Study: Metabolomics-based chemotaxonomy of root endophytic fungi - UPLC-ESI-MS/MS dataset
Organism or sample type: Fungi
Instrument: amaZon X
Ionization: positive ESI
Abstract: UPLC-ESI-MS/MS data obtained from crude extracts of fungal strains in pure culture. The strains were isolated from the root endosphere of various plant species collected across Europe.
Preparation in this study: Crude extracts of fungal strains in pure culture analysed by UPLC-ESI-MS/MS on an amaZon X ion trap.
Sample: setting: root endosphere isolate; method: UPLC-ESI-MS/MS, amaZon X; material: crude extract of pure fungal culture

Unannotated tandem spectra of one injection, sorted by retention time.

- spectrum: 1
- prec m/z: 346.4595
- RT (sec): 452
mz, rel_int
282.2848, 53
310.2456, 145
328.2653, 999
329.2393, 222
$$$$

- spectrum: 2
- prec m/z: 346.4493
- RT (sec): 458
mz, rel_int
282.2556, 48
310.2411, 127
327.1446, 54
328.2423, 999
329.2408, 160
$$$$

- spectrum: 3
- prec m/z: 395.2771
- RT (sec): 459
mz, rel_int
243.0625, 442
289.2051, 222
291.0875, 212
293.1492, 275
307.1219, 230
317.1318, 210
319.1132, 192
331.1664, 349
335.1781, 358
349.1506, 387
359.1582, 382
377.1364, 999
378.1653, 221
379.1456, 311
$$$$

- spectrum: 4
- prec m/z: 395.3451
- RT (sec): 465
mz, rel_int
243.1199, 865
253.1090, 306
289.1393, 361
291.1201, 583
293.0748, 433
307.1742, 431
317.0992, 444
331.1732, 679
335.1472, 668
349.1718, 877
359.1589, 674
377.1078, 999
378.1398, 310
379.1296, 293
$$$$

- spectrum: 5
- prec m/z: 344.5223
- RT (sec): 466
mz, rel_int
241.1909, 96
280.2447, 340
281.1956, 91
282.2558, 82
298.2458, 484
326.2335, 999
327.2405, 121
$$$$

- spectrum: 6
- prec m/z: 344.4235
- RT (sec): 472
mz, rel_int
240.2092, 999
241.1874, 160
280.2185, 176
298.2293, 224
299.2588, 66
326.2408, 516
327.2525, 86
$$$$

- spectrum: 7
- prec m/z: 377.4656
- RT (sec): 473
mz, rel_int
225.0770, 192
289.1474, 162
291.1284, 202
303.1239, 119
317.1320, 441
319.1705, 158
331.1560, 754
332.2291, 205
333.2361, 137
335.1710, 323
341.1382, 235
349.1589, 280
359.1550, 999
360.1505, 301
$$$$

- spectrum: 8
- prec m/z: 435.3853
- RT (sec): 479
mz, rel_int
373.1942, 82
375.1900, 720
389.2663, 87
391.1888, 999
392.2138, 293
417.1176, 487
418.1336, 141
419.1442, 161
$$$$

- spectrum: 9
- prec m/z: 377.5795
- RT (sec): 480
mz, rel_int
225.0342, 122
247.1161, 130
275.1465, 187
303.1441, 127
305.0880, 108
313.1688, 116
317.1700, 355
319.1215, 110
331.1411, 646
333.1802, 218
335.1764, 342
341.1545, 235
359.1443, 999
361.1532, 146
$$$$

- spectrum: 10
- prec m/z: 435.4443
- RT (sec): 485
mz, rel_int
180.0979, 106
284.1063, 98
285.0822, 89
375.1994, 209
377.1221, 119
389.1441, 302
390.1185, 113
391.1878, 584
392.1912, 128
415.2320, 128
416.1750, 94
417.1499, 999
418.1430, 289
419.1661, 155
$$$$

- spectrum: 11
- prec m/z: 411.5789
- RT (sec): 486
mz, rel_int
153.1362, 50
241.0527, 58
259.0949, 65
271.0829, 71
333.1558, 72
347.1485, 136
349.2187, 56
351.1347, 133
365.1999, 228
366.2668, 83
375.1592, 367
392.2356, 79
393.1912, 999
394.1873, 146
$$$$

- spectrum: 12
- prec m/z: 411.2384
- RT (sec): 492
mz, rel_int
209.0869, 118
227.1391, 748
271.0955, 186
293.1543, 80
333.1163, 125
347.1624, 129
351.1472, 110
357.1602, 109
365.1641, 155
375.1366, 288
391.1615, 133
392.1891, 244
393.1619, 999
394.1296, 225
$$$$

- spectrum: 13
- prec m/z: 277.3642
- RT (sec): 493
mz, rel_int
121.0937, 219
135.1245, 289
147.1363, 260
171.0536, 268
175.1529, 252
189.0836, 397
193.0401, 345
207.0830, 358
217.1165, 681
221.0885, 359
231.1234, 318
241.1036, 787
257.0934, 283
259.1808, 999
$$$$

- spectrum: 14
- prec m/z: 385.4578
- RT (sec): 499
mz, rel_int
159.0918, 96
201.0884, 168
203.1060, 96
213.1132, 233
215.1283, 189
231.1190, 182
255.1354, 99
267.1379, 93
321.2133, 183
337.1762, 104
339.2676, 152
349.2048, 304
367.2007, 999
368.1853, 172
$$$$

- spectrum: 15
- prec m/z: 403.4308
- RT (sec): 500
mz, rel_int
185.0966, 50
201.1313, 64
203.1351, 70
227.1278, 53
321.1891, 66
339.1876, 80
349.2043, 193
367.2730, 572
368.3087, 174
385.2338, 999
386.2273, 265
$$$$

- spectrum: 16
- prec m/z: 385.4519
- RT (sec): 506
mz, rel_int
211.1119, 109
213.1243, 254
215.1698, 166
231.1259, 326
319.2264, 116
321.2023, 140
337.2036, 303
338.2839, 257
339.1966, 281
349.2082, 313
365.2068, 978
366.2242, 304
367.2088, 999
368.2199, 194
$$$$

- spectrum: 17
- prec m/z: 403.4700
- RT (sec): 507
mz, rel_int
159.0569, 49
201.1230, 65
203.1494, 55
217.0750, 51
321.2402, 51
337.2730, 57
349.2386, 275
357.2357, 60
361.0856, 88
367.2022, 728
368.2238, 123
384.2509, 63
385.2180, 999
386.2186, 139
$$$$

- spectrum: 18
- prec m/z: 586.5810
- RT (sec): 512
mz, rel_int
294.0240, 70
312.1539, 228
313.1473, 85
330.1404, 836
331.1370, 215
332.1902, 40
524.4292, 53
567.3698, 152
568.3152, 999
569.3483, 321
570.3317, 129
$$$$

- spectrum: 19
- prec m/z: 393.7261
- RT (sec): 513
mz, rel_int
223.1308, 383
243.0589, 271
255.0603, 669
305.1059, 325
315.1999, 259
317.1679, 294
331.1784, 571
347.1815, 305
349.2065, 282
357.1046, 316
359.2266, 326
375.1100, 999
376.1060, 624
377.1755, 592
$$$$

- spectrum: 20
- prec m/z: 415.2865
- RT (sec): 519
mz, rel_int
117.0940, 44
119.0924, 999
120.0945, 80
127.0322, 73
133.0697, 169
151.0569, 41
246.9757, 60
277.0669, 166
279.0698, 56
295.0436, 307
395.1677, 46
397.1674, 184
398.1929, 51
$$$$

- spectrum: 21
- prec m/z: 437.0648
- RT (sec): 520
mz, rel_int
268.1386, 64
275.2107, 60
281.0801, 62
283.1728, 85
303.0458, 999
304.0657, 165
373.2836, 82
378.0189, 68
389.1330, 64
391.1967, 694
392.1106, 209
417.1154, 104
418.2092, 86
419.1941, 63
$$$$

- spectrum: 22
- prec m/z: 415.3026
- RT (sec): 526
mz, rel_int
119.1037, 999
133.0801, 124
167.0393, 108
229.1025, 137
277.1188, 133
295.0982, 246
337.1142, 116
355.1537, 166
373.1604, 115
377.1355, 178
378.1348, 111
395.2133, 434
396.1668, 354
397.1005, 314
$$$$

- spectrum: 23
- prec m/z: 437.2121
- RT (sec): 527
mz, rel_int
267.1774, 363
283.0656, 157
284.0667, 162
303.0789, 999
355.1945, 154
367.1371, 165
391.1731, 514
392.2059, 439
394.2148, 269
410.0854, 181
417.2007, 539
418.2147, 254
419.1626, 622
420.1192, 272
$$$$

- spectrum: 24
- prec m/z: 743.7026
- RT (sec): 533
mz, rel_int
220.0628, 87
355.1073, 140
395.2050, 224
396.2243, 65
423.1523, 999
423.8279, 55
424.1974, 172
494.2309, 54
512.1949, 202
513.2688, 44
675.1990, 203
676.1768, 41
$$$$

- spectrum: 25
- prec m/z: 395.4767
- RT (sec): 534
mz, rel_int
225.1063, 144
243.0966, 199
255.1182, 75
279.1278, 88
319.1279, 78
331.1924, 727
332.1701, 123
333.1723, 100
341.1668, 71
349.2062, 55
359.1479, 415
360.1527, 89
377.1511, 999
378.1169, 148
$$$$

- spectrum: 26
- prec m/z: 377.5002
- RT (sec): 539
mz, rel_int
239.1331, 58
279.1079, 153
283.1179, 92
299.1296, 90
301.1768, 53
315.1855, 74
317.1378, 170
319.1027, 145
331.1616, 797
332.1659, 194
333.1593, 89
341.1458, 359
359.1631, 999
360.2079, 238
$$$$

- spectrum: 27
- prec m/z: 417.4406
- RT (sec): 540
mz, rel_int
373.1576, 999
374.1672, 183
375.1953, 45
398.1892, 41
399.1812, 106
$$$$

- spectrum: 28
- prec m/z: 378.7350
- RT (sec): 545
mz, rel_int
247.1288, 55
275.1069, 253
287.1899, 58
293.1406, 347
294.1279, 91
305.1985, 109
319.1757, 136
333.1927, 243
334.1972, 53
343.1437, 105
351.2468, 52
359.1501, 75
361.1549, 999
362.1845, 260
$$$$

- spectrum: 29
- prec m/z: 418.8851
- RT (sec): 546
mz, rel_int
184.0536, 919
197.0681, 402
211.0274, 176
212.0627, 68
267.0878, 462
268.1189, 999
269.1060, 926
361.0347, 120
373.1330, 286
374.2165, 83
375.2041, 989
376.2028, 182
391.1972, 48
403.0707, 55
$$$$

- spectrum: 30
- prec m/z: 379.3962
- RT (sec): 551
mz, rel_int
275.1254, 280
276.1425, 76
287.1501, 107
293.1280, 411
305.1128, 67
319.1832, 153
321.1259, 64
333.1957, 229
334.1847, 58
337.1708, 442
338.1618, 98
343.1489, 115
361.2002, 999
362.2024, 254
$$$$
